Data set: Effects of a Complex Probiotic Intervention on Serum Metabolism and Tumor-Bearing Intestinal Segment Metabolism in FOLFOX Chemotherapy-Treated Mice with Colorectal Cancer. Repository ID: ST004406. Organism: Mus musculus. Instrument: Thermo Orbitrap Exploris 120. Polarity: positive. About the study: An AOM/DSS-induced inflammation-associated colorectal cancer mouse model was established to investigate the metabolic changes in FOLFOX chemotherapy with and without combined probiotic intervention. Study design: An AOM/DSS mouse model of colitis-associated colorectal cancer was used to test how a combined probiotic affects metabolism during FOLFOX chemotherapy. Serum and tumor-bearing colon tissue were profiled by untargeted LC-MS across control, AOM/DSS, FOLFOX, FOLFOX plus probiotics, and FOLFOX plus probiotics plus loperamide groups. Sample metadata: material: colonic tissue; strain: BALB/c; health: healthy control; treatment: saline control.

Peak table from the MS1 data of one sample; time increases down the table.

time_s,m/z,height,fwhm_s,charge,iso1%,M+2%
184,840.611,2.1e5,5,1,45,67
184,540.742,1.6e5,9,-,-,-
185,156.149,5.8e5,16,-,-,-
185,174.123,5.1e5,5,-,-,-
185,120.048,3.7e5,6,-,-,-
185,255.145,3.4e5,15,-,-,-
185,98.071,2.2e5,5,-,-,-
185,438.788,2.2e5,9,-,-,-
186,162.112,2.7e6,3,-,-,-
186,70.065,1.3e6,15,-,-,-
186,129.113,5.0e5,14,-,-,-
186,127.050,4.4e5,4,-,-,-
186,189.123,4.2e5,3,-,-,-
186,227.139,4.1e5,3,-,-,-
186,188.128,3.6e5,4,-,-,-
186,161.092,3.2e5,3,-,-,-
186,99.091,2.5e5,14,-,-,-
186,164.109,2.0e5,5,-,-,-
186,174.112,1.7e5,5,-,-,-
186,121.108,1.6e5,6,-,-,-
186,76.076,2.2e6,2,-,-,-
186,286.105,1.0e6,3,-,-,-
186,241.154,7.8e5,14,1,16,-
186,260.171,6.6e5,6,1,12,97
186,333.793,5.5e5,10,-,-,-
186,415.738,5.4e5,7,-,-,-
186,229.154,3.9e5,14,-,-,-
186,641.695,2.5e5,11,-,-,-
186,417.736,2.4e5,9,-,-,-
186,677.651,2.1e5,6,-,-,-
186,577.695,1.9e5,8,-,-,-
186,335.791,1.9e5,10,-,-,-
186,739.652,1.6e5,5,-,-,-
186,158.012,1.5e5,14,-,-,-
187,83.060,1.7e6,5,-,-,-
187,204.134,1.2e6,3,-,-,-
187,256.081,6.7e5,3,1,15,-
187,120.096,4.2e5,9,-,-,-
187,477.739,3.9e5,9,-,-,-
187,306.048,3.8e5,2,-,-,-
187,639.696,3.8e5,7,-,-,-
187,117.102,3.2e5,14,-,-,-
187,377.783,2.5e5,13,-,-,-
187,622.726,2.2e5,7,-,-,-
187,199.001,1.9e5,13,-,-,-
187,191.102,1.9e5,3,-,-,-
187,660.680,1.5e5,7,-,-,-
187,515.695,1.5e5,7,-,-,-
188,218.138,2.4e6,3,1,9,-
188,114.031,7.6e5,3,-,-,-
188,398.769,1.8e5,10,-,-,-
188,479.737,1.5e5,9,-,-,-
188,159.194,2.7e6,3,-,-,-
188,151.144,2.6e6,3,-,-,-
188,122.081,4.5e5,4,-,-,-
188,277.827,3.4e5,11,-,-,-
188,125.086,2.5e5,3,-,-,-
189,123.088,2.8e6,3,-,-,-
189,167.244,1.7e6,3,-,-,-
189,83.120,1.1e6,4,-,-,-
189,85.135,9.5e5,4,-,-,-
189,85.136,5.1e5,4,-,-,-
189,170.254,3.4e5,3,-,-,-
189,85.152,2.0e5,3,-,-,-
189,107.114,1.6e5,3,-,-,-
190,85.134,9.6e5,4,-,-,-
190,298.813,9.0e5,12,-,-,-
190,130.086,6.7e5,5,-,-,-
190,177.087,6.2e5,3,-,-,-
190,85.137,4.2e5,4,-,-,-
190,85.125,3.8e5,3,-,-,-
190,300.811,2.7e5,12,-,-,-
190,85.124,2.5e5,3,-,-,-
190,85.139,2.4e5,3,-,-,-
190,252.998,2.0e5,3,-,-,-
190,399.765,1.9e5,9,-,-,-
190,260.124,1.7e5,4,-,-,-
190,85.140,1.6e5,3,-,-,-
190,303.191,1.6e6,3,-,-,-
190,146.081,7.5e5,6,-,-,-
190,216.868,3.6e5,13,-,-,-
190,369.987,2.4e5,7,-,-,-
190,178.107,2.0e5,3,-,-,-
191,217.118,2.3e6,3,1,10,-
191,131.118,1.2e6,7,1,6,-
191,196.097,9.4e5,3,-,-,-
191,127.123,5.0e5,15,-,-,-
191,195.881,4.8e5,16,-,-,-
191,186.112,2.9e5,4,-,-,-
191,170.117,2.9e5,13,-,-,-
191,100.076,2.2e5,12,-,-,-
191,317.819,1.6e5,9,-,-,-
191,114.091,1.5e5,10,-,-,-
192,118.086,1.4e6,14,1,6,-
192,283.062,1.1e6,4,-,-,-
192,184.090,1.1e6,4,1,8,8
192,332.031,6.2e5,7,1,9,11
192,201.117,6.0e5,4,-,-,-
192,276.065,4.7e5,7,-,-,-
192,228.080,3.4e5,4,-,-,-
192,195.076,2.3e5,4,-,-,-
192,244.058,2.1e5,2,-,-,-
192,194.117,1.7e5,8,-,-,-
192,202.118,1.7e5,5,-,-,-
192,148.097,2.4e6,8,1,7,-
192,198.076,1.0e6,3,-,-,-
192,75.055,8.5e5,9,-,-,-
192,317.193,7.5e5,7,-,-,-
192,277.049,2.8e5,8,-,-,-
192,259.038,2.5e5,8,-,-,-
192,212.091,2.4e5,3,-,-,-
192,144.102,2.3e5,4,-,-,-
192,199.119,2.2e5,4,-,-,-
192,157.097,2.1e5,7,-,-,-
192,184.060,1.8e5,4,-,-,-
192,329.182,1.7e5,3,-,-,-
192,120.011,1.6e5,5,-,-,-
192,240.866,1.5e5,8,-,-,-
193,143.081,2.8e6,4,1,7,-
193,104.070,1.5e6,4,-,-,-
193,207.097,6.4e5,4,-,-,-
193,88.112,4.1e5,13,-,-,-
193,274.274,4.1e5,14,-,-,-
193,188.103,4.0e5,4,-,-,-
193,124.024,3.0e5,14,-,-,-
193,172.071,2.9e5,4,-,-,-
193,102.128,2.2e5,14,-,-,-
193,216.134,1.9e5,8,-,-,-
193,283.009,1.8e5,4,-,-,-
193,130.159,1.7e5,13,-,-,-
193,174.149,1.7e5,4,-,-,-
194,188.175,2.8e6,16,1,11,-
194,83.060,2.2e6,9,1,5,-
194,173.103,1.4e6,7,1,6,18
194,74.096,1.3e6,13,-,-,-
194,140.002,1.2e6,15,-,-,-
194,160.108,7.4e5,5,-,-,-
194,230.186,5.4e5,5,-,-,-
194,216.123,4.9e5,4,-,-,-
194,245.161,4.9e5,5,-,-,-
194,225.207,4.2e5,15,1,15,-
194,152.070,3.6e5,8,-,-,-
194,146.980,3.4e5,8,-,-,-
194,109.076,3.4e5,6,-,-,-
194,234.133,2.7e5,3,-,-,-
194,88.076,2.7e5,6,-,-,-
194,175.090,2.5e5,7,-,-,-
194,111.091,1.9e5,15,-,-,-
194,166.051,1.9e5,13,-,-,-
194,85.076,1.6e5,8,-,-,-
194,165.102,1.5e5,9,-,-,-
195,89.107,1.2e6,9,-,-,-
195,147.076,1.0e6,5,-,-,-
195,171.149,8.1e5,15,-,-,-
195,271.912,7.8e5,3,-,-,-
195,144.982,7.1e5,8,-,-,-
195,97.076,6.6e5,15,-,-,-
195,84.081,4.6e5,15,-,-,-
195,255.938,4.2e5,3,-,-,-
195,293.894,3.0e5,3,-,-,-
195,140.118,2.6e5,8,-,-,-
195,127.098,2.4e5,9,-,-,-
195,360.955,2.1e5,6,-,-,-
195,198.124,2.1e5,9,-,-,-
195,129.102,1.9e5,9,-,-,-
195,179.907,1.8e5,7,-,-,-
195,74.071,1.7e5,9,-,-,-
195,125.071,1.6e5,8,-,-,-
195,262.978,1.5e5,4,-,-,-
195,120.081,1.5e5,7,-,-,-
195,215.139,6.9e5,8,1,10,-
195,205.118,4.9e5,8,-,-,-
195,129.066,3.6e5,4,-,-,-
195,282.839,2.7e5,8,-,-,-
195,145.133,1.6e5,8,-,-,-
195,148.060,1.5e5,7,-,-,-
196,103.050,1.7e6,4,-,-,-
196,114.066,1.6e6,14,-,-,-
196,206.102,1.0e6,6,1,8,-
196,258.145,6.6e5,3,-,-,-
196,78.956,6.4e5,8,-,-,-
196,128.070,6.3e5,4,-,-,-
196,136.062,4.1e5,8,-,-,-
196,213.123,3.5e5,6,-,-,-
196,123.941,3.0e5,4,-,-,-
196,145.108,2.9e5,8,-,-,-
196,106.086,2.6e5,8,-,-,-
196,179.118,2.2e5,8,-,-,-
196,292.175,2.2e5,3,-,-,-
196,200.894,2.1e5,5,-,-,-
196,164.082,1.7e5,4,-,-,-
196,167.081,1.6e5,8,-,-,-
197,175.119,1.8e6,3,-,-,-
197,144.927,1.7e6,3,-,-,-
197,72.081,1.5e6,9,1,5,-
197,322.187,1.3e6,3,-,-,-
197,182.092,1.2e6,4,-,-,-
197,276.166,1.0e6,3,-,-,-
197,288.203,7.4e5,4,-,-,-
197,232.165,5.6e5,2,-,-,-
